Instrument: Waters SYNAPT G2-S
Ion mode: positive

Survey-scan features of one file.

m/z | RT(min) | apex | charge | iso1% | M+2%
574.399 | 0.14 | 3.3e3 | - | - | -
219.135 | 0.17 | 2.5e3 | - | - | -
168.149 | 0.21 | 3.5e3 | - | - | -
156.149 | 0.21 | 2.8e3 | - | - | -
83.060 | 0.21 | 2.7e3 | - | - | -
156.132 | 0.24 | 4.0e3 | - | - | -
222.171 | 0.24 | 2.7e3 | - | - | -
107.060 | 0.26 | 3.7e3 | - | - | -
681.492 | 0.31 | 1.1e4 | - | - | -
525.285 | 0.33 | 8.9e5 | 1 | 38 | 17
541.258 | 0.33 | 2.9e5 | 1 | 39 | 24
565.224 | 0.33 | 1.9e5 | 1 | 41 | 61
457.261 | 0.33 | 1.8e5 | 1 | 38 | 20
119.086 | 0.33 | 1.7e5 | 1 | 10 | -
457.151 | 0.33 | 1.6e5 | 1 | 32 | 15
503.157 | 0.33 | 1.5e5 | 1 | 33 | 17
341.304 | 0.33 | 1.3e5 | 1 | 23 | -
149.023 | 0.33 | 9.6e4 | 1 | 8 | -
602.231 | 0.33 | 9.0e4 | - | - | -
617.243 | 0.33 | 7.5e4 | 1 | 47 | 27
297.169 | 0.33 | 6.8e4 | 1 | 27 | 34
115.094 | 0.33 | 5.5e4 | - | - | -
441.179 | 0.33 | 5.2e4 | 1 | 31 | -
498.177 | 0.33 | 4.9e4 | 1 | 45 | 20
519.236 | 0.33 | 4.8e4 | 1 | 38 | 22
313.273 | 0.33 | 4.6e4 | 1 | 23 | -
744.178 | 0.33 | 4.1e4 | 1 | 56 | 39
711.208 | 0.33 | 3.3e4 | 1 | 51 | 37
453.166 | 0.33 | 3.2e4 | - | - | -
517.240 | 0.33 | 3.2e4 | 1 | 40 | -
87.062 | 0.33 | 3.1e4 | - | - | -
502.160 | 0.33 | 2.9e4 | - | - | -
487.184 | 0.33 | 2.6e4 | 1 | 33 | -
557.311 | 0.33 | 2.5e4 | 1 | 50 | -
709.212 | 0.33 | 2.3e4 | - | - | -
427.190 | 0.33 | 2.2e4 | - | - | -
589.301 | 0.33 | 2.2e4 | 1 | 51 | -
441.319 | 0.33 | 2.2e4 | 1 | 35 | -
531.294 | 0.33 | 2.1e4 | - | - | -
135.062 | 0.33 | 2.1e4 | - | - | -
156.120 | 0.33 | 1.9e4 | - | - | -
571.277 | 0.33 | 1.9e4 | 1 | 53 | 91
383.275 | 0.33 | 1.8e4 | - | - | -
710.212 | 0.33 | 1.7e4 | - | - | -
609.235 | 0.33 | 1.7e4 | - | - | -
509.310 | 0.33 | 1.5e4 | - | - | -
369.260 | 0.33 | 1.5e4 | - | - | -
325.055 | 0.33 | 1.5e4 | - | - | -
615.452 | 0.33 | 1.5e4 | - | - | -
295.117 | 0.33 | 1.5e4 | - | - | -
605.273 | 0.33 | 1.5e4 | - | - | -
179.104 | 0.33 | 1.5e4 | - | - | -
587.368 | 0.33 | 1.5e4 | - | - | -
337.234 | 0.33 | 1.5e4 | - | - | -
380.223 | 0.33 | 1.5e4 | - | - | -
389.180 | 0.33 | 1.4e4 | - | - | -
616.246 | 0.33 | 1.4e4 | - | - | -
702.155 | 0.33 | 1.4e4 | - | - | -
659.478 | 0.33 | 1.4e4 | - | - | -
413.265 | 0.33 | 1.4e4 | - | - | -
327.213 | 0.33 | 1.4e4 | - | - | -
743.181 | 0.33 | 1.4e4 | - | - | -
667.327 | 0.33 | 1.4e4 | - | - | -
239.125 | 0.33 | 1.4e4 | - | - | -
453.194 | 0.33 | 1.4e4 | - | - | -
574.196 | 0.33 | 1.3e4 | - | - | -
399.270 | 0.33 | 1.3e4 | - | - | -
315.100 | 0.33 | 1.3e4 | - | - | -
413.234 | 0.33 | 1.3e4 | - | - | -
299.039 | 0.33 | 1.2e4 | - | - | -
667.470 | 0.33 | 1.2e4 | - | - | -
561.306 | 0.33 | 1.2e4 | - | - | -
637.465 | 0.33 | 1.2e4 | - | - | -
695.236 | 0.33 | 1.2e4 | - | - | -
517.172 | 0.33 | 1.1e4 | - | - | -
683.300 | 0.33 | 1.1e4 | - | - | -
497.379 | 0.33 | 1.1e4 | - | - | -
403.279 | 0.33 | 1.0e4 | - | - | -
443.267 | 0.33 | 1.0e4 | - | - | -
473.258 | 0.33 | 1.0e4 | - | - | -
593.439 | 0.33 | 1.0e4 | - | - | -
385.143 | 0.33 | 1.0e4 | - | - | -
209.115 | 0.33 | 1.0e4 | - | - | -
431.265 | 0.33 | 1.0e4 | - | - | -
128.089 | 0.33 | 1.0e4 | - | - | -
571.426 | 0.33 | 9.8e3 | - | - | -
456.155 | 0.33 | 9.6e3 | - | - | -
295.093 | 0.33 | 9.5e3 | - | - | -
171.083 | 0.33 | 9.4e3 | - | - | -
691.200 | 0.33 | 9.3e3 | - | - | -
725.516 | 0.33 | 9.3e3 | - | - | -
373.221 | 0.33 | 8.9e3 | - | - | -
316.320 | 0.33 | 8.8e3 | - | - | -
547.268 | 0.33 | 8.8e3 | - | - | -
353.196 | 0.33 | 8.6e3 | - | - | -
397.294 | 0.33 | 8.1e3 | - | - | -
577.281 | 0.33 | 7.8e3 | - | - | -
342.236 | 0.33 | 7.8e3 | - | - | -
693.239 | 0.33 | 7.5e3 | - | - | -
293.108 | 0.33 | 7.3e3 | - | - | -
397.180 | 0.33 | 7.2e3 | - | - | -
603.228 | 0.36 | 5.4e5 | 1 | 42 | 23
415.211 | 0.36 | 4.4e5 | 1 | 24 | 5
587.255 | 0.36 | 1.5e5 | 1 | 41 | 22
575.196 | 0.36 | 9.7e4 | 1 | 44 | 22
959.447 | 0.36 | 9.1e4 | 1 | 72 | 54
544.329 | 0.36 | 5.9e4 | 1 | 49 | -
325.164 | 0.36 | 5.8e4 | 1 | 28 | -
546.342 | 0.36 | 4.2e4 | 1 | 48 | -
244.263 | 0.36 | 4.1e4 | - | - | -
73.047 | 0.36 | 4.1e4 | - | - | -
253.125 | 0.36 | 3.7e4 | 1 | 23 | -
460.267 | 0.36 | 3.6e4 | 1 | 27 | -
225.130 | 0.36 | 3.5e4 | - | - | -
522.276 | 0.36 | 3.5e4 | 2 | 82 | -
813.461 | 0.36 | 3.5e4 | 1 | 60 | 56
385.221 | 0.36 | 3.5e4 | 1 | 36 | -
343.175 | 0.36 | 3.3e4 | 1 | 29 | -
766.529 | 0.36 | 3.2e4 | - | - | -
397.042 | 0.36 | 3.1e4 | - | - | -
389.235 | 0.36 | 2.9e4 | - | - | -
601.231 | 0.36 | 2.7e4 | - | - | -
733.184 | 0.36 | 2.6e4 | 1 | 69 | 41
211.115 | 0.36 | 2.5e4 | - | - | -
375.165 | 0.36 | 2.5e4 | - | - | -
355.175 | 0.36 | 2.4e4 | 1 | 34 | -
367.211 | 0.36 | 2.1e4 | - | - | -
518.313 | 0.36 | 2.1e4 | 1 | 52 | -
288.289 | 0.36 | 2.1e4 | - | - | -
195.083 | 0.36 | 2.0e4 | - | - | -
287.149 | 0.36 | 1.9e4 | - | - | -
943.474 | 0.36 | 1.9e4 | 1 | 76 | 54
576.354 | 0.36 | 1.9e4 | - | - | -
381.065 | 0.36 | 1.9e4 | - | - | -
169.068 | 0.36 | 1.9e4 | - | - | -
211.078 | 0.36 | 1.8e4 | - | - | -
736.501 | 0.36 | 1.8e4 | - | - | -
625.209 | 0.36 | 1.7e4 | 1 | 50 | -
399.237 | 0.36 | 1.6e4 | - | - | -
221.117 | 0.36 | 1.6e4 | - | - | -
133.064 | 0.36 | 1.6e4 | - | - | -
272.294 | 0.36 | 1.6e4 | - | - | -
548.359 | 0.36 | 1.6e4 | - | - | -
223.078 | 0.36 | 1.6e4 | - | - | -
516.298 | 0.36 | 1.6e4 | - | - | -
339.216 | 0.36 | 1.6e4 | - | - | -
601.271 | 0.36 | 1.5e4 | - | - | -
397.200 | 0.36 | 1.5e4 | - | - | -
747.523 | 0.36 | 1.4e4 | 1 | 61 | -
527.392 | 0.36 | 1.4e4 | - | - | -
958.449 | 0.36 | 1.4e4 | - | - | -
357.190 | 0.36 | 1.4e4 | - | - | -
295.189 | 0.36 | 1.4e4 | - | - | -
417.251 | 0.36 | 1.4e4 | - | - | -
121.028 | 0.36 | 1.3e4 | - | - | -
475.296 | 0.36 | 1.3e4 | - | - | -
419.236 | 0.36 | 1.3e4 | - | - | -
529.191 | 0.36 | 1.3e4 | - | - | -
313.128 | 0.36 | 1.2e4 | - | - | -
635.253 | 0.36 | 1.2e4 | 1 | 65 | -
532.295 | 0.36 | 1.2e4 | - | - | -
183.083 | 0.36 | 1.2e4 | - | - | -
589.382 | 0.36 | 1.2e4 | - | - | -
429.266 | 0.36 | 1.2e4 | - | - | -
915.529 | 0.36 | 1.2e4 | - | - | -
301.164 | 0.36 | 1.1e4 | - | - | -
203.106 | 0.36 | 1.1e4 | - | - | -
612.373 | 0.36 | 1.1e4 | - | - | -
501.162 | 0.36 | 1.1e4 | - | - | -
277.180 | 0.36 | 1.1e4 | - | - | -
427.214 | 0.36 | 1.1e4 | - | - | -
427.250 | 0.36 | 1.1e4 | - | - | -
301.201 | 0.36 | 1.0e4 | - | - | -
225.094 | 0.36 | 1.0e4 | - | - | -
357.225 | 0.36 | 1.0e4 | - | - | -
485.146 | 0.36 | 1.0e4 | - | - | -
425.188 | 0.36 | 1.0e4 | - | - | -
371.206 | 0.36 | 9.6e3 | - | - | -
239.146 | 0.36 | 9.5e3 | - | - | -
235.114 | 0.36 | 9.3e3 | - | - | -
598.248 | 0.36 | 9.1e3 | - | - | -
589.212 | 0.36 | 9.1e3 | - | - | -
245.102 | 0.36 | 9.1e3 | - | - | -
571.237 | 0.36 | 8.7e3 | - | - | -
313.164 | 0.36 | 8.5e3 | - | - | -
239.109 | 0.36 | 8.4e3 | - | - | -
369.190 | 0.36 | 8.4e3 | - | - | -
315.179 | 0.36 | 8.2e3 | - | - | -
591.250 | 0.36 | 8.0e3 | - | - | -
311.166 | 0.36 | 7.9e3 | - | - | -
117.072 | 0.36 | 7.9e3 | - | - | -
400.237 | 0.36 | 7.8e3 | - | - | -
564.355 | 0.36 | 7.7e3 | - | - | -
383.206 | 0.36 | 7.6e3 | - | - | -
429.119 | 0.36 | 7.4e3 | - | - | -
373.182 | 0.36 | 7.2e3 | - | - | -
363.171 | 0.36 | 7.2e3 | - | - | -
200.143 | 0.38 | 2.6e5 | 1 | 15 | -
545.293 | 0.38 | 7.9e4 | 1 | 41 | 15
722.505 | 0.38 | 7.8e4 | 1 | 39 | 14
